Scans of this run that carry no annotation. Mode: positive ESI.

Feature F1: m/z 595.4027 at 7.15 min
<mass_to_charge>191.035 261.123 301.201 302.211 317.141 317.178 317.374 318.180 319.181 333.179 335.189 336.193 337.188 339.177 353.197 358.211 369.808 493.235</mass_to_charge>
<ab>2.2 2.3 4.4 2.0 2.8 53.5 3.3 16.2 2.5 2.2 100.0 13.3 2.0 2.8 5.4 3.5 2.4 2.4</ab>

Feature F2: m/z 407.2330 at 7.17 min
<mass_to_charge>109.105 175.111 218.784 236.240 266.246 279.238 284.258 285.261 326.270 327.266 328.147 347.209 348.249 349.251 350.251 368.193 405.251 407.232</mass_to_charge>
<ab>3.2 4.2 4.3 2.9 7.7 4.2 22.3 6.8 16.3 4.8 2.9 6.9 73.9 15.8 4.1 4.2 3.3 100.0</ab>

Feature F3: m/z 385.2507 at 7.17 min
<mass_to_charge>115.034 122.104 133.044 138.131 175.054 176.057 177.044 211.209 212.123 236.237 284.259 285.251 285.277 325.142 325.230 326.236 326.265 343.143 343.248 385.252</mass_to_charge>
<ab>19.6 7.2 30.1 7.9 100.0 13.9 7.3 7.7 5.8 8.3 28.6 12.2 7.0 4.7 75.0 13.9 23.4 6.6 7.3 32.0</ab>

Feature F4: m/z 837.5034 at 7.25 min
<mass_to_charge>452.214 453.218 470.226 471.225 553.247 553.282 648.362 649.365 650.376 651.379 709.358 710.365 716.408 717.419 718.412 734.417 735.430 736.423 832.484 833.486 834.372 834.494 835.497 837.499</mass_to_charge>
<ab>4.3 3.9 3.4 2.5 2.0 2.5 2.3 9.5 7.8 4.6 4.9 2.0 5.3 2.5 2.5 4.1 7.0 3.3 5.9 79.8 3.7 100.0 59.0 3.9</ab>

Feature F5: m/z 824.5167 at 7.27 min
<mass_to_charge>197.125 217.153 218.117 222.176 222.185 228.074 228.100 229.104 240.201 246.111 247.115 250.176 262.142 263.142 317.179 331.112 331.166 331.200 332.162 332.202 359.195 360.199 363.261 381.274 400.257 416.254 424.320 444.248 445.250 458.273 511.312 543.318 810.500 811.501 812.511 824.521</mass_to_charge>
<ab>3.6 13.1 9.9 3.1 2.5 2.6 16.7 2.4 2.7 9.4 2.6 2.8 23.9 4.1 2.7 3.3 39.5 56.7 5.0 9.0 24.7 5.2 4.1 5.1 2.6 4.2 3.9 70.9 11.1 3.4 2.7 8.5 100.0 30.8 9.8 4.0</ab>

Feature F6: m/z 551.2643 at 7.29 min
<mass_to_charge>149.931 224.130 229.178 292.133 317.174 407.218 434.231 449.186 449.228 461.247 462.241 463.217 478.236 489.195 493.237 495.266 506.283 522.230 523.265 525.280 533.259 534.266 551.261</mass_to_charge>
<ab>7.8 8.5 5.6 7.1 12.5 5.3 6.5 7.1 7.3 5.8 7.1 13.8 6.5 7.6 5.3 10.5 8.7 6.2 19.8 5.8 12.2 11.1 100.0</ab>

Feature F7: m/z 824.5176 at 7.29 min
<mass_to_charge>149.061 168.100 181.102 217.152 218.113 222.181 228.100 229.111 230.116 234.165 246.110 262.143 263.151 282.197 287.177 303.162 331.170 331.200 332.176 332.205 333.205 359.196 361.194 381.282 416.250 444.248 445.253 458.262 543.316 544.320 810.371 810.502 811.506 812.508 822.476 824.512</mass_to_charge>
<ab>4.6 4.9 4.6 9.3 9.7 7.4 37.3 6.7 6.2 4.5 19.1 29.5 5.1 5.4 4.6 3.9 31.3 63.3 12.4 8.3 4.4 31.5 4.0 5.2 6.5 78.8 13.3 4.6 12.9 4.6 5.4 100.0 31.3 16.2 4.4 6.7</ab>

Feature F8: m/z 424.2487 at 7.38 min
<mass_to_charge>123.118 205.122 282.277 298.095 300.238 301.233 317.172 338.300 342.249 364.229 365.227 417.749 424.248</mass_to_charge>
<ab>3.9 3.8 3.0 4.1 7.0 8.0 2.9 4.5 3.4 11.2 4.7 3.4 100.0</ab>

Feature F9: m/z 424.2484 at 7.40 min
<mass_to_charge>125.139 127.074 189.170 211.203 228.226 256.273 275.140 284.236 284.262 300.235 301.237 302.229 303.231 303.993 305.116 310.275 311.193 338.133 342.242 343.246 364.226 365.231 366.224 376.198 421.217 424.248</mass_to_charge>
<ab>1.1 1.1 0.8 0.8 0.8 1.2 1.0 0.8 1.1 10.3 3.6 0.7 1.0 1.1 0.9 1.0 0.7 1.0 3.3 1.2 12.4 3.1 0.7 0.9 0.8 100.0</ab>

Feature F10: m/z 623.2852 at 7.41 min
<mass_to_charge>105.071 313.174 313.273 327.226 351.967 389.202 424.727 461.225 473.197 473.230 474.248 487.212 488.226 515.242 516.227 517.255 518.266 533.255 534.260 535.263 539.992 546.251 553.271 558.004 561.154 561.248 562.138 562.250 563.201 563.261 564.252 565.261 565.329 573.256 577.275 623.284</mass_to_charge>
<ab>5.3 3.8 4.8 4.7 5.7 3.6 4.3 4.7 4.8 9.5 7.0 5.2 4.3 8.2 6.1 7.2 4.6 19.1 5.9 6.9 3.8 6.5 9.5 5.1 4.2 100.0 3.9 43.2 10.9 16.3 12.2 4.8 4.8 7.3 6.1 80.4</ab>

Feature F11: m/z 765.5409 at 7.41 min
<mass_to_charge>249.178 342.249 364.228 364.281 365.179 365.233 365.281 366.219 396.261 424.246 425.253 426.249 427.242</mass_to_charge>
<ab>7.0 8.2 28.7 65.6 4.1 17.2 8.8 6.1 4.6 100.0 29.1 10.5 7.7</ab>

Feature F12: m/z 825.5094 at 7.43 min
<mass_to_charge>217.152 228.100 246.113 262.144 300.234 331.164 331.201 332.206 335.186 342.244 359.196 364.227 365.233 424.249 425.252 426.248 444.250 445.250 810.498 811.508 812.519 813.518</mass_to_charge>
<ab>2.9 3.3 3.3 5.1 2.4 7.2 11.2 2.0 2.5 4.2 4.1 15.7 3.3 100.0 26.1 7.7 14.2 2.6 10.3 6.6 13.9 2.5</ab>

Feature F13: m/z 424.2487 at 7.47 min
<mass_to_charge>138.021 224.196 300.227 301.236 338.134 350.306 356.148 364.232 365.229 421.759 424.249</mass_to_charge>
<ab>8.8 7.4 9.4 5.5 6.4 6.1 4.9 12.5 5.3 8.2 100.0</ab>

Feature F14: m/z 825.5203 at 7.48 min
<mass_to_charge>142.086 177.056 211.138 217.153 218.119 224.201 228.101 240.195 242.212 246.113 252.198 262.139 276.157 290.132 331.165 331.199 332.165 332.199 345.215 359.194 387.195 400.261 416.253 424.248 425.248 444.248 445.250 497.318 543.318 810.416 810.500 811.498 812.515 813.517 823.545 825.520</mass_to_charge>
<ab>4.7 8.3 5.7 11.9 8.3 6.1 31.7 6.9 5.7 13.5 5.1 22.4 6.6 8.9 44.1 72.6 12.1 9.6 11.0 33.8 5.8 5.4 9.8 12.7 4.9 100.0 23.7 6.1 13.6 9.6 30.6 28.0 92.8 20.8 7.8 7.2</ab>

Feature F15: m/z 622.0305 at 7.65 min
<mass_to_charge>168.063 297.101 331.955 420.130 421.240 451.212 452.211 463.256 465.232 466.235 476.215 478.240 479.243 492.219 493.257 494.252 495.254 503.237 509.221 521.256 522.251 523.235 534.220 537.247 538.254 539.240 547.228 548.238 562.254 565.193 565.242 566.202 566.248 567.244 581.282 622.027</mass_to_charge>
<ab>28.2 14.8 19.1 19.1 21.1 83.3 28.7 16.7 32.1 72.3 22.0 23.0 19.6 59.8 56.9 34.9 16.7 36.4 20.1 64.1 26.3 18.7 13.4 68.9 96.2 18.2 16.7 17.2 15.8 37.8 100.0 15.8 16.3 17.2 20.1 54.5</ab>

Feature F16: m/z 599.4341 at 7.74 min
<mass_to_charge>130.075 234.147 303.219 319.122 319.196 337.204 338.204 339.205 339.237 340.244 341.197 355.211 356.212 360.215 498.218 553.282 599.430</mass_to_charge>
<ab>8.3 7.5 9.0 7.3 25.9 100.0 27.8 10.7 6.6 5.4 5.6 27.0 11.1 6.6 6.0 9.0 16.5</ab>

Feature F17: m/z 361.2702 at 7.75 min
<mass_to_charge>232.075 250.087 251.086 283.263 355.226 361.269</mass_to_charge>
<ab>9.5 12.3 7.8 4.0 5.7 100.0</ab>

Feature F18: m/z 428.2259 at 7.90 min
<mass_to_charge>88.025 154.124 194.077 197.172 294.245 298.212 347.221 428.226</mass_to_charge>
<ab>2.4 1.9 2.0 2.2 1.5 2.6 2.4 100.0</ab>

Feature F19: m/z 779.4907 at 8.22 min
<mass_to_charge>107.085 121.060 133.084 184.070 185.080 187.108 257.144 271.162 285.245 301.201 414.238 469.275 471.248 495.250 496.254 551.205 551.286 552.286 709.425 779.492</mass_to_charge>
<ab>4.4 5.6 4.2 7.4 4.8 3.5 4.9 3.8 3.5 3.8 3.3 6.7 4.8 4.4 3.4 4.1 14.9 4.5 5.3 100.0</ab>

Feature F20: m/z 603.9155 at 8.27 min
<mass_to_charge>87.093 131.072 133.087 165.129 177.114 188.109 221.137 283.172 289.151 333.189 347.191 377.219 416.122 427.303 483.237 525.293 529.401 551.316 592.930 593.422 595.898 601.430 603.915</mass_to_charge>
<ab>43.0 26.9 100.0 36.5 70.9 47.3 26.9 83.9 37.6 74.2 40.9 41.9 37.6 74.2 37.6 32.3 32.3 37.6 40.9 37.6 57.0 53.8 82.8</ab>

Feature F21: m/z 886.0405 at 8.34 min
<mass_to_charge>157.047 161.079 185.044 199.060 223.168 243.138 249.095 300.303 392.246 393.251 452.278 453.280 454.278 455.286 461.202 478.264 518.358 535.266 557.249 573.226 796.523 882.533 883.576</mass_to_charge>
<ab>11.8 7.8 5.7 6.1 6.3 6.3 17.1 8.4 8.8 5.5 100.0 32.9 14.9 9.8 6.3 7.8 5.3 6.1 12.7 8.8 7.8 5.1 7.8</ab>

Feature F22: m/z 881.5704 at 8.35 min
<mass_to_charge>370.275 392.258 393.262 394.261 452.280 453.282 454.281</mass_to_charge>
<ab>5.6 17.1 4.2 2.4 100.0 31.3 9.6</ab>

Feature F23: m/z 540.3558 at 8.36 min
<mass_to_charge>133.086 176.908 177.110 282.274 300.295 333.194 422.232 438.258 463.231 465.272 485.300 507.267 509.275 510.276 529.362 536.274 537.275 537.865 538.283 538.356 538.370 540.357</mass_to_charge>
<ab>12.4 6.6 17.7 4.5 5.8 5.5 4.5 6.4 6.0 6.8 6.6 4.9 15.6 4.7 5.6 13.2 100.0 6.0 44.2 8.1 7.1 37.0</ab>

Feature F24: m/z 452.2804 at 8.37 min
<mass_to_charge>239.230 256.262 312.284 328.265 329.271 330.269 370.276 371.280 372.928 392.256 393.259 394.265 449.981 452.281</mass_to_charge>
<ab>1.1 0.9 1.7 6.9 2.1 2.2 3.1 1.4 1.0 12.0 1.9 1.3 0.8 100.0</ab>

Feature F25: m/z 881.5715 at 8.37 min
<mass_to_charge>328.270 370.276 376.285 392.259 393.267 452.280 452.439 453.284 454.279 455.272 509.382</mass_to_charge>
<ab>2.3 5.2 2.2 19.3 6.3 100.0 2.7 34.9 13.5 3.6 2.5</ab>

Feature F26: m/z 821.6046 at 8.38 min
<mass_to_charge>275.200 310.307 311.178 328.268 370.281 392.257 392.313 393.264 393.316 394.264 394.312 452.280 453.281 454.276 455.278</mass_to_charge>
<ab>2.6 2.4 2.1 2.7 6.7 19.0 34.0 3.6 5.2 3.0 2.4 100.0 23.1 6.1 2.3</ab>

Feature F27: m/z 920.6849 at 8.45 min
<mass_to_charge>133.092 177.116 321.930 355.203 441.983 565.966 677.971 789.979 791.001 917.583 920.685</mass_to_charge>
<ab>29.9 67.8 47.1 48.3 41.4 43.7 46.0 52.9 27.6 52.9 100.0</ab>

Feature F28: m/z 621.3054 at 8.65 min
<mass_to_charge>434.260 447.214 448.214 461.233 462.250 476.219 477.241 489.266 490.270 506.227 507.090 507.233 507.276 517.259 533.255 534.261 535.270 535.473 536.273 537.181 537.276 538.275 545.254 564.265 573.249 592.256 605.266 618.455 621.307</mass_to_charge>
<ab>2.7 5.5 2.8 2.9 2.7 2.6 2.5 6.9 3.4 4.2 2.2 3.8 4.3 3.9 2.3 4.1 100.0 2.1 40.4 2.3 6.9 3.0 4.8 2.4 3.0 2.5 3.8 3.7 65.3</ab>

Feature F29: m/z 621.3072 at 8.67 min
<mass_to_charge>447.215 462.238 489.264 506.228 507.229 507.272 517.257 533.250 535.270 536.273 537.276 618.463 621.307</mass_to_charge>
<ab>3.2 2.2 3.9 7.5 2.0 2.8 3.9 2.7 100.0 41.5 10.1 2.7 77.2</ab>

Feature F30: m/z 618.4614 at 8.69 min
<mass_to_charge>434.212 434.253 447.215 461.228 462.235 489.263 490.265 506.226 507.235 507.279 517.260 520.243 533.256 535.269 536.272 618.464</mass_to_charge>
<ab>3.1 4.0 3.6 2.8 4.0 2.7 2.7 5.4 3.2 3.8 3.1 3.1 4.1 100.0 22.5 6.1</ab>

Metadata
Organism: Alcyonacea (coral)
MS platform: maXis 4G
Preparation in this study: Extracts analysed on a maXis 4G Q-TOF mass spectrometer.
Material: coral extract
Method: maXis 4G, LC-MS/MS
Study: SIO coral
